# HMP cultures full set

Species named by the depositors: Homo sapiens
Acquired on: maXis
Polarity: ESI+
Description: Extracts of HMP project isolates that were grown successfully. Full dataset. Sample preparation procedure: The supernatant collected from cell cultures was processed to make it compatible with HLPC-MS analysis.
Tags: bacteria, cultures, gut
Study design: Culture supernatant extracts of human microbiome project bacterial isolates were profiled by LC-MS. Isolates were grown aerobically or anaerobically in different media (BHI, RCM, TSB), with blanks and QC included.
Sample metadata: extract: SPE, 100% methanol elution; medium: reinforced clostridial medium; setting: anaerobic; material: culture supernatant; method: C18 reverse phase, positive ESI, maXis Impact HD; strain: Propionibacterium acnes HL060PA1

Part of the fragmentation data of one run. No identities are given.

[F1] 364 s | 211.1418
81.0661 : 5 / 86.0945 : 18 / 98.0523 : 5 / 98.9712 : 4 / 114.0910 : 4 /
126.0543 : 4 / 138.1228 : 6 / 151.1087 : 7 / 153.0644 : 5 / 164.0879 : 5 /
165.0867 : 11 / 167.0998 : 5 / 183.1501 : 12 / 184.1507 : 6 / 187.0692 : 7 /
194.0813 : 4 / 194.1142 : 5 / 211.1423 : 100

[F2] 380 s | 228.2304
83.0844 : 12 / 95.0872 : 7 / 100.0942 : 11 / 125.0710 : 10 / 141.9246 : 10 /
143.1190 : 8 / 149.0094 : 8 / 151.8215 : 4 / 155.9784 : 8 / 170.9621 : 9 /
181.0943 : 8 / 182.1552 : 9 / 212.1292 : 8 / 217.0800 : 13 / 228.2289 : 100

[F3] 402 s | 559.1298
75.0535 : 2 / 140.8971 : 3 / 167.0468 : 2 / 196.9677 : 3 / 207.0331 : 3 /
223.0611 : 8 / 225.0408 : 5 / 227.0363 : 2 / 229.9794 : 2 / 266.9979 : 3 /
283.0399 : 3 / 298.0742 : 2 / 301.0641 : 2 / 301.2174 : 3 / 302.0631 : 2 /
304.9068 : 2 / 356.0772 : 2 / 357.0149 : 2 / 357.0679 : 3 / 359.0569 : 2 /
373.1062 : 3 / 375.0979 : 2 / 384.7414 : 2 / 410.7473 : 2 / 491.9751 : 2 /
510.0498 : 3 / 513.1290 : 2 / 559.1306 : 100

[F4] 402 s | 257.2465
81.0664 : 7 / 89.0572 : 23 / 97.0655 : 9 / 101.0599 : 10 / 103.0739 : 24 /
115.9636 : 10 / 117.0900 : 18 / 117.9575 : 8 / 118.0917 : 7 / 121.0998 : 8 /
138.9038 : 7 / 139.1117 : 8 / 145.1248 : 7 / 153.0290 : 8 / 154.1295 : 7 /
155.1304 : 10 / 156.0006 : 8 / 163.1522 : 11 / 167.1441 : 7 / 168.0777 : 7 /
171.1427 : 9 / 173.1446 : 13 / 174.8928 : 8 / 177.1558 : 9 / 197.1345 : 14 /
215.8889 : 9 / 219.2165 : 6 / 257.2443 : 100

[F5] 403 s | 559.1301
80.9356 : 3 / 116.0647 : 3 / 133.9820 : 2 / 141.0802 : 3 / 171.9414 : 3 /
174.9016 : 3 / 183.9069 : 3 / 192.0049 : 2 / 208.0179 : 3 / 214.0130 : 3 /
225.0575 : 7 / 227.0418 : 4 / 252.9632 : 3 / 265.0280 : 3 / 266.9977 : 3 /
280.9644 : 3 / 283.0767 : 3 / 285.0134 : 3 / 301.2102 : 5 / 355.0606 : 3 /
356.0619 : 3 / 357.0638 : 7 / 364.0819 : 3 / 374.0918 : 4 / 401.1655 : 3 /
428.2591 : 6 / 451.1319 : 2 / 559.1320 : 100

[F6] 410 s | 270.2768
91.0521 : 8 / 129.1293 : 8 / 155.9708 : 6 / 183.1488 : 4 / 194.1205 : 8 /
200.8817 : 6 / 230.1357 : 6 / 270.2753 : 100

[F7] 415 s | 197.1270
98.0545 : 11 / 113.9412 : 9 / 123.0786 : 8 / 154.0609 : 12 / 154.9660 : 10 /
156.9678 : 6 / 191.0164 : 11 / 197.1259 : 100

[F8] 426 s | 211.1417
86.0940 : 21 / 87.0961 : 10 / 97.1008 : 5 / 98.0582 : 7 / 114.0854 : 6 /
125.0692 : 3 / 126.0642 : 7 / 153.9745 : 6 / 154.0759 : 13 / 165.0296 : 11 /
167.0723 : 6 / 183.1477 : 6 / 184.1534 : 9 / 185.1588 : 8 / 211.1444 : 100

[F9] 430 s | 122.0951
105.0332 : 7 / 105.0679 : 100 / 107.0095 : 9 / 115.8967 : 6 / 122.0937 : 40

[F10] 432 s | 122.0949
89.0007 : 5 / 103.0510 : 9 / 105.0413 : 6 / 105.0685 : 100 / 105.1428 : 8 /
114.9758 : 5

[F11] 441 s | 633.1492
223.0616 : 7 / 224.0574 : 3 / 226.0672 : 2 / 227.0186 : 2 / 227.0420 : 3 /
234.9990 : 2 / 268.0198 : 2 / 269.9894 : 2 / 281.0525 : 4 / 282.0528 : 2 /
283.0303 : 2 / 284.0472 : 2 / 285.0019 : 2 / 285.0346 : 3 / 300.0612 : 3 /
300.8534 : 2 / 341.7749 : 3 / 347.7840 : 2 / 356.0895 : 4 / 357.0635 : 2 /
358.0859 : 2 / 372.1025 : 5 / 373.0930 : 6 / 419.8918 : 2 / 429.0852 : 3 /
447.1260 : 2 / 591.5840 : 2 / 633.1495 : 100

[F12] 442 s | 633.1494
80.9459 : 6 / 139.9820 : 2 / 190.9988 : 2 / 217.0165 : 3 / 224.0832 : 3 /
225.0461 : 5 / 233.7865 : 2 / 267.0750 : 2 / 282.8113 : 2 / 284.9843 : 2 /
285.0292 : 2 / 285.9683 : 2 / 300.0711 : 3 / 301.0549 : 2 / 302.0547 : 2 /
327.9868 : 3 / 344.7615 : 3 / 358.0771 : 4 / 358.9329 : 2 / 371.1114 : 2 /
372.1113 : 8 / 373.0896 : 5 / 375.0945 : 4 / 462.0958 : 2 / 504.9201 : 3 /
505.1338 : 2 / 521.7836 : 3 / 633.1498 : 100

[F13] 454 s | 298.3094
85.0997 : 24 / 99.1127 : 11 / 167.0585 : 8 / 199.0703 : 8 / 211.8824 : 18 /
220.8718 : 9 / 226.8851 : 9 / 233.9020 : 26 / 235.8835 : 5 / 239.0870 : 5 /
242.2443 : 7 / 243.8700 : 11 / 249.9134 : 10 / 257.2409 : 6 / 269.9222 : 6 /
281.0533 : 7 / 298.3123 : 100

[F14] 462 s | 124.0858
81.0679 : 10 / 83.0609 : 9 / 116.9696 : 5 / 124.0837 : 100

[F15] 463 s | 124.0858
115.9630 : 14 / 124.0850 : 100

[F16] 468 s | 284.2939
95.0890 : 9 / 96.0789 : 8 / 97.1042 : 15 / 115.9505 : 12 / 117.9621 : 10 /
142.9866 : 7 / 155.9925 : 6 / 165.0811 : 6 / 167.1425 : 7 / 175.0437 : 8 /
194.8660 : 10 / 210.8663 : 5 / 222.8797 : 7 / 233.8943 : 5 / 240.2705 : 8 /
243.8857 : 7 / 261.8918 : 8 / 266.2083 : 5 / 279.8880 : 6 / 284.2909 : 100

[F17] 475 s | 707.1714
82.9398 : 3 / 135.1183 : 4 / 136.0698 : 4 / 162.9037 : 3 / 167.0584 : 3 /
207.0297 : 3 / 209.0012 : 2 / 223.0754 : 3 / 225.0450 : 3 / 239.0887 : 3 /
239.9078 : 3 / 297.8272 : 2 / 299.0419 : 3 / 300.0727 : 2 / 301.0149 : 4 /
343.0007 : 3 / 356.0692 : 2 / 357.0663 : 4 / 372.0978 : 8 / 373.0927 : 9 /
374.1030 : 3 / 426.3289 : 3 / 447.1344 : 4 / 563.5082 : 9 / 564.5087 : 3 /
565.5085 : 3 / 684.9977 : 3 / 707.1667 : 100

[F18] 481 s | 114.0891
79.0523 : 10 / 90.9990 : 10 / 100.0052 : 6 / 114.0898 : 100

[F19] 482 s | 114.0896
99.0063 : 17 / 108.0102 : 11 / 114.0895 : 100

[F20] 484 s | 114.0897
79.0565 : 5 / 89.9990 : 11 / 102.0112 : 9 / 108.0098 : 4 / 112.0147 : 11 /
114.0892 : 100

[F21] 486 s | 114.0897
89.9978 : 18 / 92.9469 : 12 / 99.0061 : 9 / 100.9949 : 8 / 104.1179 : 4 /
114.0905 : 100

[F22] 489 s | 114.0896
74.9363 : 8 / 102.9403 : 4 / 108.0109 : 8 / 112.0147 : 11 / 114.0887 : 100

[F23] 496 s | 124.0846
83.0654 : 8 / 99.9494 : 6 / 124.0848 : 100

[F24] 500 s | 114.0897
90.5013 : 18 / 92.9451 : 8 / 96.3391 : 6 / 114.0899 : 100

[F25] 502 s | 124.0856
123.0896 : 15 / 123.1785 : 5 / 124.0441 : 5 / 124.0851 : 100 / 124.4904 : 3

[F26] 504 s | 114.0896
100.0060 : 6 / 114.0895 : 100

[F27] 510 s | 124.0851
106.0725 : 11 / 115.9625 : 5 / 124.0862 : 100

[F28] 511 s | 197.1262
98.0524 : 11 / 113.0795 : 10 / 120.0821 : 10 / 123.0784 : 9 / 124.0383 : 6 /
124.1099 : 19 / 138.0994 : 19 / 152.1438 : 12 / 169.1344 : 9 / 197.1239 : 100

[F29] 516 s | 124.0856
83.0596 : 5 / 105.0683 : 3 / 106.0693 : 3 / 124.0858 : 100

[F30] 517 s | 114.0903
89.9997 : 17 / 96.0804 : 5 / 99.0040 : 12 / 114.0902 : 100

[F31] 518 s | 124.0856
106.0702 : 4 / 106.0848 : 7 / 115.9638 : 4 / 116.9713 : 15 / 124.0861 : 100

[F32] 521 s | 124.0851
123.0882 : 11 / 124.0314 : 2 / 124.0563 : 7 / 124.0846 : 100

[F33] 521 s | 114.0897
74.9334 : 6 / 97.0635 : 5 / 99.0051 : 17 / 114.0894 : 100

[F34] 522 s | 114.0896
92.9450 : 5 / 99.0055 : 12 / 114.0898 : 100

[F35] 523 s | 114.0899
89.9993 : 5 / 95.0479 : 11 / 108.0099 : 13 / 114.0900 : 100

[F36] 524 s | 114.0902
79.0521 : 14 / 92.9452 : 4 / 99.0030 : 11 / 114.0911 : 100

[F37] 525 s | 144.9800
85.0377 : 9 / 119.9667 : 5 / 121.9645 : 100 / 123.9630 : 16 / 131.9586 : 44 /
133.9637 : 7 / 144.9833 : 11

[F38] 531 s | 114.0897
80.9943 : 13 / 114.0896 : 100

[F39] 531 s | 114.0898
96.0718 : 6 / 99.0033 : 6 / 101.5135 : 10 / 110.5109 : 13 / 114.0897 : 100

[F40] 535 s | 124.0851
107.0219 : 3 / 124.0839 : 100

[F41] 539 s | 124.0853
83.0733 : 5 / 110.0813 : 5 / 124.0843 : 100

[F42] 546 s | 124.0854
81.0540 : 4 / 83.0590 : 4 / 106.0741 : 12 / 107.0620 : 5 / 124.0856 : 100

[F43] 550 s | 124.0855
83.0572 : 5 / 106.0700 : 3 / 116.9685 : 2 / 124.0852 : 100

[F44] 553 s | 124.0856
83.0565 : 4 / 83.0734 : 6 / 106.0687 : 6 / 115.9622 : 4 / 116.9707 : 3 /
124.0847 : 100

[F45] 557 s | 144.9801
98.0573 : 4 / 114.9536 : 7 / 116.9523 : 6 / 118.0619 : 7 / 121.9639 : 100 /
123.9623 : 22 / 131.9598 : 31 / 133.9570 : 4 / 144.9806 : 26

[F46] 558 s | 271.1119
83.0849 : 9 / 177.1615 : 11 / 190.9010 : 9 / 210.1301 : 10 / 213.0502 : 5 /
213.0929 : 8 / 225.1095 : 9 / 254.1328 : 11 / 271.1134 : 100

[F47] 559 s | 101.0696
98.0054 : 28 / 101.0707 : 100

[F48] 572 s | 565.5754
281.2992 : 27 / 282.2834 : 89 / 283.2880 : 15 / 284.2889 : 3 / 299.3103 : 58 /
300.3114 : 10 / 309.3289 : 32 / 310.3147 : 95 / 311.3179 : 16 / 312.3226 : 3 /
327.3399 : 53 / 328.3442 : 12 / 565.5758 : 100

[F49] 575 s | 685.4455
147.1285 : 1 / 216.9259 : 2 / 219.1064 : 2 / 223.1496 : 2 / 225.0520 : 2 /
226.1245 : 2 / 317.0007 : 4 / 328.1091 : 2 / 349.9686 : 2 / 351.1197 : 2 /
456.9950 : 3 / 465.2566 : 1 / 495.2703 : 2 / 497.2821 : 1 / 529.0136 : 1 /
565.5731 : 2 / 608.3987 : 2 / 623.0899 : 2 / 660.5094 : 2 / 665.4059 : 1 /
683.4380 : 2 / 683.4766 : 2 / 685.4471 : 100

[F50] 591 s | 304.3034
90.9797 : 9 / 91.0523 : 17 / 102.0892 : 8 / 137.0712 : 6 / 212.2365 : 31 /
259.2359 : 7 / 280.9081 : 3 / 287.1123 : 6 / 302.3111 : 14 / 304.3069 : 100

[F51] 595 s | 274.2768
80.9484 : 7 / 88.0738 : 7 / 106.0898 : 8 / 174.0724 : 7 / 174.1023 : 6 /
184.1382 : 11 / 205.0749 : 7 / 213.1185 : 7 / 230.1414 : 9 / 230.2407 : 6 /
274.2757 : 100
